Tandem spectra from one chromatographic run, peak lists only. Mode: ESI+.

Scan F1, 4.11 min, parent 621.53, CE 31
         m/e    Abundance
-------------------------
      177.11            4
      199.11            9
      207.51            8
      221.06           25
      229.52           25
      243.04           10
      251.54           25
      265.02           15
      273.43           31
      282.34            6
      295.40           17
      299.99            4
      309.05           10
      317.53           14
      339.27           11
      353.07           13
      361.61            4
      383.56            4
      397.06            5
      405.56            5
      427.67            5
      432.27            4
      441.01            4
      449.54            4
      471.50            7
      503.02            5
      515.58            7
      537.80            8
      546.98            9
      559.64            9
      560.58            5
      568.91           31
      581.82            6
      590.93           41
      604.20          100
      604.81           31

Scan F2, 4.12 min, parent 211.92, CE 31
         m/e    Abundance
-------------------------
      105.10            1
      119.04            4
      147.25            2
      149.06            4
      150.06            1
      151.15            5
      152.14            1
      160.09            3
      165.11            2
      166.08            2
      166.99            3
      168.13            1
      169.00            1
      175.12            2
      179.06            4
      180.01            3
      181.07            1
      183.16            3
      184.17            1
      193.07           15
      194.22           12
      195.07          100

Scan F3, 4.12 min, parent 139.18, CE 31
         m/e    Abundance
-------------------------
       57.11            2
       69.07          100
       70.12            2
       81.16            2
       83.13           12
       93.16            3
       95.05            7
       97.15            4
      107.09            4
      111.20            2
      121.11           41
      122.19            2
      139.09            5

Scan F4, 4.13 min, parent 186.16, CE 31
         m/e    Abundance
-------------------------
       88.17            6
       95.19            3
       97.15            2
      107.11            3
      109.30            5
      110.17           59
      111.10            8
      115.14            2
      121.24            3
      123.20           27
      125.19            5
      126.20            9
      127.16            3
      129.02            3
      130.24            2
      131.06            3
      135.19            2
      138.24            6
      139.14           16
      140.12            9
      141.14           11
      142.09            4
      143.11            9
      149.09            8
      151.04           21
      153.13           12
      154.04            9
      155.03            4
      156.22            2
      157.09           19
      158.14            6
      159.14            4
      167.07           92
      168.19           45
      169.05          100
      170.07            8

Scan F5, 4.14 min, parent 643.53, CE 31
         m/e    Abundance
-------------------------
      199.17            9
      207.62            7
      221.07           25
      229.48           25
      243.12           14
      251.73           25
      264.99           12
      273.46           25
      282.23            4
      294.49            4
      295.49           18
      308.97            8
      317.51            6
      326.28            5
      339.51            7
      344.15            6
      352.97           10
      388.25            5
      397.04            7
      427.54            5
      432.29            4
      441.10            4
      449.72            5
      471.59            6
      485.19            4
      493.68            4
      515.56            5
      537.57            6
      538.26            4
      559.66            8
      581.51           10
      582.17            4
      590.93           31
      612.93           32
      625.71           16
      626.43          100

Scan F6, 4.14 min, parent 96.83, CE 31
         m/e    Abundance
-------------------------
       55.22           36
       67.24            8
       68.41            8
       69.08           78
       79.05          100
       87.29            6

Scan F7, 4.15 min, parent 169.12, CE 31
         m/e    Abundance
-------------------------
      107.09            3
      109.10            2
      113.18            1
      123.22            8
      125.08            2
      136.17            1
      137.00           23
      140.19            2
      141.13           15
      150.14           94
      151.12          100
      152.15            2

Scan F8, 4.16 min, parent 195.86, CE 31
         m/e    Abundance
-------------------------
       89.00            2
      133.02            3
      134.11           69
      135.13           36
      136.09            4
      137.13            2
      149.12            3
      150.13            3
      151.09            5
      152.13            1
      153.07            1
      154.14            3
      159.11            1
      163.19           24
      163.97          100
      167.14            2
      168.10            2
      177.03           12
      178.03           12
      179.10            3
      181.80            2

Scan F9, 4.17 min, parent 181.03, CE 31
         m/e    Abundance
-------------------------
      132.20            3
      133.14           63
      134.14          100
      135.09           21
      138.11            1
      148.97           33
      152.13            2
      153.15            1
      160.99            3
      162.01            5
      163.06            9
      164.12            2

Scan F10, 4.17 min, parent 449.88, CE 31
         m/e    Abundance
-------------------------
      251.55            2
      273.46            1
      291.20            1
      305.86            1
      349.87            2
      404.40            3
      432.47            2
      438.29          100

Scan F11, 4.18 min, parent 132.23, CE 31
         m/e    Abundance
-------------------------
       86.14          100
      114.05            1

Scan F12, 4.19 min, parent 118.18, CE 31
         m/e    Abundance
-------------------------
       72.08          100
       99.98            3
      101.07            1

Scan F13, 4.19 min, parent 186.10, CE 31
         m/e    Abundance
-------------------------
       60.24            2
       83.24            2
       85.13            3
       97.21            2
      100.17            3
      107.19            3
      110.05           66
      111.14            6
      113.15            2
      121.41            2
      123.08           21
      125.07            6
      126.14            9
      127.12            3
      128.98            3
      138.10            3
      139.05           12
      140.16           10
      140.99            7
      142.09            3
      143.10            6
      145.20            2
      149.19            9
      150.16            2
      151.11            9
      153.04           20
      154.06           10
      155.15           18
      156.14            4
      157.08           18
      158.12            6
      159.15            7
      167.04          100
      168.30           44
      169.06           78
      169.99            7

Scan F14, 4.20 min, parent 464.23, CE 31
         m/e    Abundance
-------------------------
      221.16            2
      251.64            1
      273.69            2
      295.57            1
      320.45            2
      335.12            2
      446.24            1
      447.20            2
      452.95          100
      454.65            1

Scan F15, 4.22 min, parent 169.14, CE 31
         m/e    Abundance
-------------------------
      107.15            3
      109.12            3
      122.45            1
      123.15            8
      125.07            1
      133.16            1
      137.01           26
      140.34            2
      141.14           16
      150.15           82
      151.11          100
      152.12            3

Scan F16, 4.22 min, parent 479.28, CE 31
         m/e    Abundance
-------------------------
      221.14            2
      229.53            1
      243.09            1
      251.65            3
      273.58            2
      291.18            1
      295.52            1
      305.84            2
      314.93            1
      320.61            3
      329.46            1
      335.28            1
      349.68            2
      364.58            1
      379.04            1
      461.64            1
      467.70          100

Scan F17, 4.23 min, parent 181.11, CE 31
         m/e    Abundance
-------------------------
      121.15            1
      123.18            1
      132.18            3
      133.15           61
      134.14          100
      135.11           24
      136.10            1
      148.94           42
      152.08            2
      153.05            1
      160.98            3
      162.08            6
      163.09            9
      164.10            2

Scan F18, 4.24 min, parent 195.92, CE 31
         m/e    Abundance
-------------------------
       70.01            1
       89.08            2
       97.11            1
      133.06            3
      134.13           17
      135.21           10
      136.21            2
      137.13            3
      138.21            1
      139.10            2
      149.08            4
      150.20            3
      151.11           10
      152.27            2
      153.23            2
      154.19            5
      159.19            1
      163.22           24
      163.99          100
      165.11            2
      166.01            1
      167.07            7
      168.17            3
      169.18            1
      177.07           14
      178.08           13
      179.09            5
      181.50            2

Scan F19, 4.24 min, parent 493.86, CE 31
         m/e    Abundance
-------------------------
      221.07            2
      229.65            2
      243.16            1
      251.52            2
      273.56            2
      276.65            1
      285.50            1
      291.13            2
      295.53            1
      300.20            1
      305.81            2
      314.74            2
      320.52            2
      327.20            1
      329.59            1
      335.17            2
      339.41            1
      349.90            2
      364.45            2
      452.91            2
      458.63            1
      467.62            1
      473.40            1
      475.21            1
      476.25            2
      482.32          100

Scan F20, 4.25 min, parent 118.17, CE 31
         m/e    Abundance
-------------------------
       57.10            1
       72.09          100
       85.09            1
      100.06            3
      101.12            1
      118.19            1

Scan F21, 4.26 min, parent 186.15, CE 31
         m/e    Abundance
-------------------------
       81.15            2
       85.13            3
       86.14           11
       95.25            2
      107.18            3
      109.26            5
      110.12           57
      111.22            7
      112.17            8
      122.58            2
      123.22           20
      125.11            3
      126.12           10
      127.12            3
      129.09            2
      131.08            2
      138.36            5
      139.27           12
      140.19            9
      141.18            6
      142.03            2
      143.09            5
      149.23           11
      150.36            4
      151.15           11
      153.04           13
      154.03           10
      155.17            3
      156.28            3
      157.17           17
      158.13            7
      159.18            3
      167.08           82
      168.21           49
      169.03          100
      170.06            7

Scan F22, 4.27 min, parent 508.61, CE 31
         m/e    Abundance
-------------------------
      177.17            1
      221.12            3
      229.64            2
      243.01            2
      251.62            3
      265.08            1
      270.93            1
      273.57            3
      276.54            1
      285.57            2
      291.21            3
      295.60            2
      300.23            1
      305.85            4
      314.95            2
      317.64            1
      320.50            4
      329.45            2
      335.02            2
      339.57            1
      344.15            2
      349.83            3
      364.31            1
      379.03            3
      467.11            1
      467.77            2
      473.32            2
      482.51            1
      488.00            2
      490.84            2
      497.04          100
      498.81            1

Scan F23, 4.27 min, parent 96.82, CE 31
         m/e    Abundance
-------------------------
       55.07           61
       67.08            6
       68.06            2
       69.09           76
       79.15          100
       80.09            2
       97.09            6

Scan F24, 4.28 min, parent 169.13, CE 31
         m/e    Abundance
-------------------------
       95.00            1
      107.12            3
      109.21            4
      111.20            1
      123.10           10
      125.14            1
      133.25            1
      136.40            1
      137.01           26
      140.17            1
      141.14           17
      150.10           78
      151.08          100
      152.21            2

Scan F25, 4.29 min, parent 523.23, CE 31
         m/e    Abundance
-------------------------
      177.11            1
      199.11            1
      221.23            4
      229.70            3
      243.07            2
      251.57            4
      265.27            2
      271.00            2
      273.63            3
      276.54            2
      285.59            2
      291.25            3
      295.63            3
      300.19            3
      305.79            4
      314.91            2
      317.51            2
      320.60            5
      329.44            2
      335.26            5
      339.54            1
      344.32            1
      349.77            4
      361.53            1
      364.43            2
      379.06            2
      393.78            2
      437.71            1
      482.00            1
      488.08            2
      497.05            2
      502.67            3
      505.33            1
      506.15            1
      511.72          100
      513.23            1

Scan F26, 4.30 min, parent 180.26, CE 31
         m/e    Abundance
-------------------------
       81.12            2
       93.12            1
       95.17            8
      107.18           10
      109.19            2
      119.16            2
      121.18            7
      123.12            5
      125.17            3
      132.09            4
      133.18           64
      134.15          100
      135.12           67
      137.21            3
      138.21            2
      139.17            8
      145.12           11
      148.00            1
      149.04            2
      151.09            4
      152.17            4
      153.16            3
      161.03            6
      162.13           10
      163.09           62

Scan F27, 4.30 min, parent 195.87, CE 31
         m/e    Abundance
-------------------------
       89.07            2
      133.20            1
      134.15            4
      135.10            5
      136.31            2
      137.21            4
      139.17            2
      149.08            4
      150.16            2
      151.14            7
      152.06            1
      153.14            3
      154.18            4
      163.17           13
      164.04          100
      165.03            2
      167.09            4
      168.11            3
      177.12           12
      178.07           13
      179.09           47
      181.92            2

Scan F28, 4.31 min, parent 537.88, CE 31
         m/e    Abundance
-------------------------
      177.15            2
      199.12            2
      207.54            2
      221.05            4
      229.63            4
      243.05            4
      251.53            5
      256.11            2
      265.12            2
      270.83            2
      273.06            1
      273.66            4
      276.54            2
      285.42            3
      291.19            4
      295.43            4
      300.25            3
      305.81            4
      309.06            2
      314.85            3
      317.67            5
      320.46            6
      329.54            3
      335.05            6
      349.72            5
      364.45            5
      378.96            3
      393.72            2
      408.43            1
      496.96            4
      502.67            4
      511.58            2
      517.42            4
      519.99            3
      526.33          100
      527.59            2

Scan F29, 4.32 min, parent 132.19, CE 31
         m/e    Abundance
-------------------------
       86.13          100
      104.04            1
      113.20            1
      114.07            2

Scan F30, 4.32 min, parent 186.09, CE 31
         m/e    Abundance
-------------------------
       85.14            3
       95.00            3
       97.17            2
       99.13            2
      107.22            4
      110.09           72
      111.10           11
      113.13            2
      114.23            2
      121.08            5
      123.22           22
      125.19            7
      126.16            8
      127.10            4
      129.15            3
      130.23            2
      138.19            6
      139.23           13
      140.12            9
      141.06           10
      141.92            4
      143.14            9
      144.13            2
      149.18           13
      150.37            5
      151.18           13
      153.04           13
      154.05            9
      155.06            4
      157.06           20
      158.10            7
      159.05            2
      167.10          100
      168.27           69
      169.07           90
      170.03            7

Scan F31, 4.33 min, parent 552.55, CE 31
         m/e    Abundance
-------------------------
      177.12            2
      199.19            3
      207.61            3
      221.06            5
      229.62            6
      243.09            3
      251.69            7
      256.22            2
      265.06            3
      270.79            2
      273.61            7
      285.55            3
      291.07            4
      295.41            4
      300.18            2
      305.82            6
      309.18            1
      314.86            2
      317.41            4
      320.54            4
      329.68            2
      335.16            6
      339.48            2
      344.31            3
      349.77            7
      359.01            1
      364.54            5
      378.97            2
      393.84            2
      452.47            2
      511.61            4
      517.38            4
      526.45            2
      532.15            5
      534.93            3
      541.06          100

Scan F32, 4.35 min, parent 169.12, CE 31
         m/e    Abundance
-------------------------
      107.25            3
      109.16            3
      111.20            1
      123.14            9
      124.14            1
      125.10            2
      133.16            1
      136.16            2
      137.00           32
      140.28            2
      141.20           19
      150.16           85
      151.10          100
      152.06            3
      154.93            1

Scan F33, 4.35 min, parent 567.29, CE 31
         m/e    Abundance
-------------------------
      177.15            3
      199.14            3
      221.25            8
      229.58            5
      243.22            5
      251.61            7
      256.07            2
      265.04            3
      270.89            2
      273.47            6
      276.55            2
      291.12            7
      295.06            2
      295.81            6
      300.15            3
      305.86            6
      315.01            2
      317.54            3
      320.44            7
      335.14            7
      350.02            5
      364.63            5
      379.17            3
      393.93            3
      423.00            2
      437.82            2
      496.62            3
      511.27            2
      520.11            2
      525.74            3
      526.42            3
      531.99            6
      540.81            3
      546.69            8
      549.52            3
      555.74          100

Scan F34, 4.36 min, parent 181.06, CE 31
         m/e    Abundance
-------------------------
       95.20            1
      107.17            2
      121.23            2
      123.07            1
      132.34            5
      133.17           62
      134.11          100
      135.11           29
      137.10            1
      138.15            1
      139.14            2
      145.31            1
      148.96           38
      152.12            2
      153.18            2
      160.92            3
      162.08            7
      163.08           15
      164.19            2

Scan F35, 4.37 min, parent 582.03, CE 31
         m/e    Abundance
-------------------------
      177.11            4
      199.13            4
      207.42            3
      221.09            8
      229.58            8
      243.12            9
      251.62           10
      265.05            6
      270.86            4
      273.48           11
      276.59            4
      285.54            5
      291.14            8
      295.46            8
      300.14            6
      305.89           10
      314.87            5
      317.83            5
      320.50           12
      335.22           13
      344.08            5
      349.75            8
      353.12            3
      361.43            2
      364.43            4
      379.10            3
      393.61            4
      405.37            3
      408.40            4
      540.51            4
      541.14            4
      546.66           11
      555.74            6
      561.45           13
      564.20            3
      570.41          100

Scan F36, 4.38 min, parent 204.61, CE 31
         m/e    Abundance
-------------------------
       60.17           14
       81.14            2
       84.13            2
       87.06            3
      111.13            1
      113.03            1
      121.10            2
      126.01            7
      133.21            2
      144.19            3
      145.10            4
      147.18            3
      148.09            2
      149.17            5
      154.19            3
      158.17            8
      159.08            8
      160.04            6
      160.97           55
      162.08            2
      163.23            3
      168.17            3
      169.12           11
      170.01            9
      171.93           16
      173.00           11
      174.99            2
      176.17            6
      177.19            8
      178.49            1
      179.12           10
      186.07           82
      187.04          100
      188.08            6
      190.01            2
      190.85            2

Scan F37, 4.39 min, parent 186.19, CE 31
         m/e    Abundance
-------------------------
       85.20            4
       95.11           15
       99.07            2
      109.41            5
      110.11           56
      111.10           12
      113.10            5
      116.15            3
      120.18            3
      123.20           23
      125.14            4
      126.10           11
      127.23            4
      129.09            4
      131.23            6
      138.09            3
      139.21           15
      140.21           13
      141.10           13
      142.05            4
      143.04            7
      144.02            4
      149.15            7
      150.48            6
      151.21           13
      153.03           13
      154.06            8
      155.05            8
      156.14            3
      157.17           15
      158.06            7
      159.18           11
      167.15           68
      168.33           56
      169.05          100
      170.00            7

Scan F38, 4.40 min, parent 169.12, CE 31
         m/e    Abundance
-------------------------
       95.18            1
      107.10            3
      109.21            4
      111.17            1
      123.15           11
      125.05            2
      128.16            1
      136.94           31
      141.11           17
      150.10           64
      151.06          100
      152.05            4
      154.95            1

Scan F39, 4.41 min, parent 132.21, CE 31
         m/e    Abundance
-------------------------
       86.12          100
      104.10            1
      113.09            1
      114.06            1

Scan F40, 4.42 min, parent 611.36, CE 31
         m/e    Abundance
-------------------------
      199.16            9
      207.50            6
      221.03           16
      229.69           16
      243.20           12
      251.69           23
      265.15           11
      271.00            7
      273.49           13
      285.44           12
      291.21           10
      295.53           20
      300.14           11
      305.82           14
      309.00            8
      317.52            5
      320.57           16
      329.50            9
      334.99           14
      339.48            6
      344.13            7
      349.76           12
      353.06            6
      355.11            9
      364.41            9
      378.96            6
      555.20            5
      570.12           11
      575.88           11
      576.68            6
      584.73            6
      590.54           12
      591.14           10
      593.28            6
      599.69          100
      600.84            5

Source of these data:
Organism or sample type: Rattus norvegicus
Acquired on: Thermo Q Exactive Orbitrap
Study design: Study of cerebral metabolite pools in rat brain after acute cocaine injection and after withdrawal following repeated cocaine, compared with controls.
Material: brain tissue
Method: positive mode, reversed phase C18-PFP
Run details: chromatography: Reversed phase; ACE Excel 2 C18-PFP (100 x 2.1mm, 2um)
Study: Cocaine administration and withdrawal
Repository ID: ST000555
